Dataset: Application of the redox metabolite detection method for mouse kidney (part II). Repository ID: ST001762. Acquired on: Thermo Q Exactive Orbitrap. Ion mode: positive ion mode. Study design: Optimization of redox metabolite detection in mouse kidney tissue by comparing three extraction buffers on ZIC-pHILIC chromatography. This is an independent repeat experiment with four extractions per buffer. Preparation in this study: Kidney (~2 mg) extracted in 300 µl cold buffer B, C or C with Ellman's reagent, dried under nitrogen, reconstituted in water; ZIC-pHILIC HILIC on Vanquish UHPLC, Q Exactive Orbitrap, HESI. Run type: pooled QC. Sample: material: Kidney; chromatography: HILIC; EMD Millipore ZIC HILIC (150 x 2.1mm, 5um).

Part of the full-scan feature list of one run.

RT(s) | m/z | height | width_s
109 | 774.543 | 1.4e6 | 13
109 | 531.408 | 9.3e5 | 9
110 | 806.569 | 1.3e8 | 15
110 | 810.600 | 1.5e7 | 19
110 | 818.605 | 1.2e7 | 15
110 | 834.600 | 1.2e7 | 16
110 | 832.584 | 6.7e6 | 15
110 | 816.590 | 6.4e6 | 15
110 | 89.618 | 4.2e6 | 15
110 | 768.553 | 4.1e6 | 16
110 | 89.617 | 3.8e6 | 15
110 | 88.065 | 3.4e6 | 15
110 | 740.523 | 3.4e6 | 15
110 | 804.554 | 3.3e6 | 15
110 | 791.578 | 3.1e6 | 15
110 | 766.537 | 3.1e6 | 15
110 | 778.574 | 3.0e6 | 15
110 | 814.574 | 2.0e6 | 16
110 | 854.569 | 1.8e6 | 12
110 | 89.729 | 1.8e6 | 7
110 | 88.176 | 1.6e6 | 16
110 | 724.528 | 1.5e6 | 15
110 | 88.175 | 1.4e6 | 15
110 | 610.184 | 8.4e5 | 13
110 | 738.508 | 8.1e5 | 10
110 | 772.529 | 8.0e5 | 12
110 | 864.591 | 6.6e5 | 12
110 | 776.558 | 6.5e5 | 16
110 | 744.553 | 6.4e5 | 13
110 | 611.184 | 6.4e5 | 12
110 | 89.842 | 6.1e5 | 16
110 | 829.556 | 5.5e5 | 19
110 | 821.587 | 5.3e5 | 12
110 | 788.521 | 4.7e5 | 13
110 | 796.582 | 4.6e5 | 18
110 | 684.202 | 4.6e5 | 16
110 | 820.583 | 4.5e5 | 16
110 | 89.840 | 4.5e5 | 16
110 | 685.203 | 4.4e5 | 9
110 | 878.568 | 4.3e5 | 12
